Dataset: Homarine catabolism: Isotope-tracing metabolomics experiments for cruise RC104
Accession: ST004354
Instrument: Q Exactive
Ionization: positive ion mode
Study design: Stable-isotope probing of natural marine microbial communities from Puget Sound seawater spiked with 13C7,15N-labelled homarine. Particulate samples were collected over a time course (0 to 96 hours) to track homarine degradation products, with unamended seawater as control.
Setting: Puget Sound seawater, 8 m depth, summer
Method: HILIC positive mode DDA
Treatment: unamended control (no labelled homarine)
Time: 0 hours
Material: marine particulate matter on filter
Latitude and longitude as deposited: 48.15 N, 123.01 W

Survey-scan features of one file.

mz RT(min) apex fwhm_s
158.0269 1.93 1.1e5 26
218.2112 1.93 8.6e4 31
300.2013 1.93 8.5e4 22
141.0003 1.93 7.5e4 30
329.2430 1.93 4.8e4 18
167.1065 2.00 5.1e4 23
256.1751 2.02 8.2e4 19
100.0760 2.05 6.1e5 30
302.1958 2.05 1.8e5 16
239.1486 2.05 1.2e5 20
216.1592 2.08 1.5e5 14
219.0567 2.08 3.7e4 13
117.1024 2.10 1.1e5 22
231.1701 2.12 4.8e4 16
114.0915 2.14 3.2e6 22
212.1490 2.14 2.3e6 17
240.1802 2.14 2.6e5 17
133.0859 2.14 2.3e5 19
174.1123 2.14 6.0e4 21
195.1225 2.17 9.5e6 17
453.3430 2.17 1.9e5 21
177.1120 2.17 1.7e5 16
566.4271 2.17 1.6e5 27
130.0862 2.17 1.4e5 23
89.0602 2.17 1.4e5 18
243.1700 2.17 5.2e4 31
246.2061 2.17 4.8e4 24
356.2539 2.17 4.5e4 33
324.1648 2.17 4.2e4 19
307.1172 2.19 2.0e5 11
352.1961 2.19 9.5e4 13
289.1278 2.19 5.2e4 13
470.3696 2.19 5.0e4 20
340.2590 2.22 2.9e5 20
356.1910 2.22 1.3e5 11
583.4536 2.22 3.7e4 22
300.1649 2.24 7.3e4 14
217.1043 2.29 4.8e4 17
102.0916 2.29 3.9e4 33
324.2277 2.31 6.5e4 11
264.1802 2.31 5.0e4 7
201.1120 2.31 4.8e4 9
396.2740 2.31 4.5e4 18
124.0757 2.31 4.2e4 23
227.1751 2.34 7.0e5 13
292.1750 2.34 1.1e5 8
229.1068 2.34 5.4e4 11
357.2379 2.34 3.8e4 18
202.1799 2.36 1.9e6 14
370.1703 2.36 9.7e4 8
138.0912 2.36 8.2e4 24
344.2539 2.36 6.8e4 8
426.1964 2.36 5.0e4 7
382.1702 2.36 3.7e4 8
188.1279 2.36 3.6e4 10
151.0963 2.38 6.4e5 7
168.1229 2.38 5.0e5 7
239.1387 2.38 4.1e5 8
298.1492 2.38 1.8e5 4
110.0603 2.38 1.2e5 23
312.1648 2.38 1.2e5 5
244.1541 2.38 7.3e4 8
237.1231 2.38 6.6e4 5
203.0661 2.38 5.3e4 4
281.1228 2.38 5.0e4 4
196.1542 2.38 3.9e4 8
284.1700 2.40 2.6e6 6
267.1435 2.40 9.5e5 6
249.1330 2.40 3.5e5 6
372.2488 2.40 2.8e5 4
99.0444 2.40 2.4e5 6
217.1069 2.40 2.3e5 6
280.1751 2.40 2.3e5 4
203.1389 2.40 1.7e5 6
485.3329 2.40 1.6e5 6
252.1439 2.40 1.3e5 6
211.1439 2.40 1.3e5 7
231.1701 2.40 1.2e5 6
132.1019 2.40 7.7e4 19
235.1174 2.40 7.4e4 6
325.2117 2.40 6.3e4 6
342.1754 2.40 4.5e4 11
246.1333 2.40 4.2e4 6
173.1283 2.40 4.0e4 7
206.1385 2.43 6.1e4 7
128.9535 2.53 1.8e5 154
257.1128 2.55 1.1e5 25
144.9273 2.60 4.5e4 154
260.1126 2.70 1.2e5 31
96.0448 2.75 3.6e5 30
123.0553 2.87 1.0e5 31
142.0974 3.51 4.4e4 27
121.0397 3.71 1.5e5 27
139.0501 3.71 1.4e5 27
150.1124 3.71 1.4e5 43
252.1088 3.74 1.2e5 37
212.1432 3.74 4.2e4 292
163.1327 3.93 1.3e5 162
124.0394 3.96 3.1e5 25
214.0643 4.16 1.2e5 36
209.1018 4.43 6.5e4 28
154.0531 4.43 5.0e4 25
144.1382 4.56 5.3e4 24
268.1037 5.00 9.7e5 38
259.1650 5.12 4.7e4 47
136.0617 5.17 2.6e6 28
107.9671 5.17 1.2e5 72
137.0587 5.19 4.4e4 29
182.0811 5.27 6.0e4 28
114.0664 5.56 5.7e4 31
163.1327 5.61 1.3e5 56
196.1079 5.83 4.6e4 13
154.0531 5.85 3.6e5 26
199.1109 5.85 1.0e5 29
84.0579 5.97 4.4e4 76
139.0519 6.07 1.0e5 16
138.0547 6.12 2.6e7 26
94.0655 6.12 2.4e5 27
196.1079 6.12 1.4e5 25
174.0218 6.12 1.2e5 23
119.0605 6.12 5.4e4 26
166.0861 6.28 2.6e5 35
120.0809 6.28 1.6e5 35
174.1363 6.28 5.9e4 14
140.9591 6.28 3.8e4 33
90.0918 6.31 2.8e5 23
158.1174 6.36 6.8e4 32
84.0578 6.36 3.7e4 6
61.0403 6.38 3.7e4 30
174.1363 6.41 7.9e4 23
118.1227 6.84 1.8e5 20
225.2071 6.84 5.2e4 240
155.0813 6.87 4.0e5 23
188.0916 6.87 3.9e4 23
137.0457 6.99 7.1e5 23
159.0276 6.99 3.6e4 23
182.1036 7.01 9.8e4 20
150.0773 7.06 7.7e4 20
99.0556 7.08 4.1e4 26
128.9535 7.15 2.0e5 125
228.0976 7.15 5.5e4 18
144.9273 7.15 5.1e4 125
124.0411 7.17 6.2e4 20
144.1018 7.22 1.4e6 19
212.1391 7.25 3.1e5 22
168.1494 7.25 7.7e4 24
162.1123 7.25 5.8e4 15
109.0763 7.25 3.7e4 32
132.1018 7.29 1.6e6 22
259.1471 7.29 1.7e5 134
163.1327 7.29 1.6e5 68
127.0727 7.31 1.5e6 21
184.0637 7.35 3.4e5 19
229.1214 7.35 5.4e4 19
76.0763 7.38 4.8e6 19
77.0796 7.38 1.6e5 18
151.1440 7.38 4.5e4 11
285.1441 7.40 2.5e6 25
138.0548 7.47 2.4e5 6
157.0970 7.50 1.2e6 19
94.5458 7.50 4.1e4 15
112.0507 7.52 2.8e5 41
162.1123 7.52 1.1e5 23
152.0705 7.61 3.3e5 19
190.0894 7.72 4.9e4 11
189.1232 7.72 4.9e4 24
179.0046 7.76 1.1e5 17
118.1100 7.76 7.4e4 7
118.1537 7.76 3.8e4 9
190.1072 7.78 2.0e5 169
174.1123 7.78 1.3e5 25
170.9696 7.78 5.1e4 15
118.4189 7.81 1.2e5 14
86.0969 7.81 6.9e4 42
118.1081 7.81 4.7e4 15
118.0628 7.83 9.1e4 7
118.0188 7.83 4.8e4 14
117.7550 7.85 1.6e5 17
118.4183 7.85 1.5e5 7
117.9666 7.85 6.4e4 7
118.0996 7.85 5.3e4 18
62.9824 7.85 5.1e4 150
133.0317 7.85 4.6e4 19
119.0833 7.87 4.3e5 10
150.0582 7.87 1.6e5 18
95.0244 7.87 6.0e4 241
257.1526 7.87 5.6e4 100
94.5458 7.87 5.3e4 13
140.0680 7.87 4.4e4 15
118.0862 7.89 1.0e8 17
141.0657 7.89 9.9e5 16
176.1392 7.89 3.7e5 16
204.1229 7.89 3.2e5 18
62.0607 7.89 2.7e5 139
124.0411 7.89 1.6e5 29
64.0164 7.91 1.2e5 98
84.0579 7.91 4.9e4 19
194.0844 7.93 1.8e5 95
242.1496 7.93 1.5e5 20
183.0763 7.93 7.9e4 21
152.0564 7.93 6.3e4 8
82.0143 7.93 4.3e4 15
141.0309 7.98 3.8e4 21
152.0565 8.00 6.4e4 7
186.9439 8.02 6.0e4 92
163.0326 8.05 4.1e4 42
198.0760 8.07 8.1e5 18
84.0579 8.09 3.6e4 11
269.0877 8.14 4.2e4 21
137.0457 8.16 1.4e5 19
120.9723 8.23 6.4e4 78
160.0967 8.25 5.1e5 20
122.0064 8.28 1.1e5 59
218.1385 8.28 8.9e4 20
152.0471 8.30 1.4e5 120
144.1018 8.30 3.6e4 6
197.0082 8.33 4.2e4 35
138.0548 8.40 1.3e7 17
139.0518 8.40 4.8e4 11
94.0655 8.47 8.0e4 26
347.1444 8.49 7.2e5 19
139.0500 8.49 6.5e4 21
105.0426 8.49 5.9e4 411
176.1279 8.51 8.6e4 18
175.1075 8.53 4.9e5 24
174.1123 8.53 1.9e5 26
180.0442 8.53 1.4e5 94
301.1389 8.53 1.3e5 21
158.0810 8.55 1.2e5 27
283.9061 8.55 4.8e4 47
178.1072 8.58 1.4e6 23
160.1079 8.58 8.0e4 18
128.0706 8.58 4.3e4 26
148.0966 8.60 2.0e6 32
225.9822 8.60 1.7e5 54
112.0507 8.60 6.2e4 23
317.1338 8.60 3.7e4 23
97.0764 8.63 5.0e5 20
227.9801 8.63 2.0e5 52
143.0813 8.65 9.6e6 19
144.0783 8.67 6.4e4 12
244.0925 8.67 4.2e4 20
170.1173 8.71 4.6e4 20
163.1156 8.73 1.5e5 19
176.0915 8.75 8.9e4 17
144.0784 8.75 4.6e4 8
162.1123 8.78 2.2e6 20
221.0839 8.78 3.9e4 17
153.0535 8.84 3.6e4 17
152.0565 8.87 2.4e6 17
174.0384 8.87 4.3e4 16
236.1489 8.89 8.8e5 17
146.1174 8.89 6.0e5 17
168.0687 8.89 1.4e5 18
197.1144 8.89 1.0e5 18
158.1538 8.91 3.2e5 36
82.0142 8.91 6.7e4 39
121.0318 8.95 4.3e6 16
173.0469 8.95 8.2e4 55
180.1017 9.00 4.7e5 17
189.1232 9.00 3.0e5 17
165.0578 9.00 2.3e5 16
159.0763 9.00 6.3e4 21
130.0498 9.00 5.9e4 23
139.0177 9.02 7.1e5 117
160.0966 9.04 1.3e6 19
171.0489 9.04 8.7e4 55
166.0861 9.06 1.5e5 17
142.0516 9.11 8.7e4 91
82.0142 9.11 7.9e4 12
130.0862 9.16 7.1e4 53
199.0374 9.16 3.7e4 39
124.0437 9.18 1.3e5 90
228.1340 9.18 7.7e4 18
100.0247 9.18 4.0e4 61
82.0143 9.20 7.7e4 7
226.1183 9.20 4.7e4 15
141.0507 9.23 7.4e5 91
181.0306 9.23 1.1e5 38
161.0919 9.23 9.9e4 26
198.1235 9.23 3.8e4 19
312.9998 9.23 3.7e4 39
165.0676 9.25 3.8e5 107
143.0483 9.27 1.0e5 91
182.0235 9.27 5.2e4 90
146.0810 9.29 1.7e5 19
97.9917 9.31 2.5e5 95
155.0813 9.36 6.4e6 16
146.1174 9.47 4.5e5 17
158.1174 9.47 1.9e5 21
116.0707 9.49 4.3e6 16
70.0658 9.49 3.8e5 26
117.0741 9.49 2.4e5 16
106.0865 9.49 2.1e5 23
246.0969 9.59 8.7e4 41
284.0986 9.64 4.1e4 19
198.0888 9.66 1.1e5 17
152.0705 9.70 2.2e5 16
144.1017 9.73 2.2e6 16
101.1076 9.75 5.2e4 145
134.0811 9.77 2.3e5 57
145.0606 9.79 2.1e5 38
757.0160 9.79 4.7e4 37
142.0861 9.82 2.2e5 17
132.1018 9.92 2.2e7 17
143.0813 9.92 1.5e6 17
133.1052 9.92 1.5e6 17
166.0861 9.92 4.0e5 16
173.0919 9.95 7.0e4 15
759.0129 9.95 3.7e4 38
160.0967 9.99 7.5e5 16
88.0641 9.99 4.2e4 21
190.1436 9.99 3.7e4 19
137.0512 10.02 8.1e4 7
102.0341 10.02 7.8e4 129
148.0424 10.06 3.6e4 15
122.0965 10.08 6.8e5 36
63.0270 10.08 1.1e5 8
718.0214 10.10 5.4e4 63
156.9773 10.10 3.6e4 71
135.0742 10.12 4.4e4 16
873.0741 10.14 1.1e5 28
135.0181 10.14 8.2e4 13
73.5323 10.14 5.5e4 30
395.0470 10.14 3.9e4 39
135.4537 10.18 9.2e4 7
170.0095 10.18 4.9e4 69
870.0781 10.18 4.6e4 23
71.0377 10.18 4.2e4 30
389.0557 10.18 4.0e4 19
185.9804 10.18 3.9e4 58
61.0113 10.18 3.6e4 11
135.0472 10.20 9.5e7 17
709.0720 10.20 1.3e6 43
552.0596 10.20 3.1e5 27
554.0566 10.20 2.2e5 36
716.0601 10.20 2.0e5 35
607.0588 10.20 1.1e5 22
872.0756 10.20 1.1e5 16
179.0734 10.20 6.3e4 21
720.0537 10.20 4.2e4 31
114.0551 10.20 3.8e4 20
136.0467 10.22 7.6e5 16
63.0270 10.22 2.2e5 13
160.1330 10.22 2.0e5 18
551.0611 10.22 1.8e5 31
555.0551 10.22 1.6e5 28
444.0560 10.22 1.3e5 33
499.0561 10.22 9.8e4 17
287.0436 10.22 8.0e4 39
876.0693 10.22 7.2e4 14
497.0590 10.22 5.8e4 31
501.0533 10.22 5.7e4 27
604.0638 10.22 4.7e4 13
120.0240 10.22 4.3e4 18
168.9539 10.22 4.2e4 56
169.0276 10.22 4.1e4 48
549.0638 10.22 3.9e4 23
162.1123 10.24 2.3e6 22
134.6422 10.24 1.6e5 9
135.1298 10.24 7.1e4 11
174.1123 10.24 4.8e4 19
418.5527 10.24 4.8e4 26
312.5465 10.24 3.7e4 26
609.0562 10.24 3.6e4 25
146.1173 10.27 4.3e6 17
713.0659 10.27 3.2e6 45
719.0571 10.27 6.1e5 43
553.0581 10.27 2.7e5 31
721.0543 10.27 2.0e5 42
182.0810 10.27 1.4e5 38
198.0039 10.27 1.4e5 78
181.0374 10.27 1.2e5 43
285.0465 10.27 1.0e5 46
181.9861 10.27 8.4e4 72
605.0621 10.27 8.1e4 22
723.0513 10.27 4.7e4 47
608.0582 10.27 4.6e4 20
716.0246 10.27 4.6e4 48
419.5512 10.27 4.5e4 23
134.9009 10.27 4.3e4 17
73.0290 10.27 4.1e4 14
311.5480 10.27 3.6e4 16
711.0689 10.29 2.6e6 43
717.0601 10.29 1.4e6 45
338.0497 10.29 3.3e5 50
340.0468 10.29 3.0e5 49
177.0433 10.29 2.8e5 47
179.0404 10.29 2.8e5 50
161.0919 10.29 1.8e5 26
550.0625 10.29 1.2e5 27
135.0760 10.29 7.4e4 21
391.0528 10.29 6.7e4 40
442.0590 10.29 4.7e4 20
720.0185 10.29 4.6e4 58
152.9830 10.31 2.4e5 72
336.0526 10.31 1.8e5 46
446.0531 10.31 1.5e5 38
342.0438 10.31 1.2e5 51
874.0725 10.31 1.1e5 30
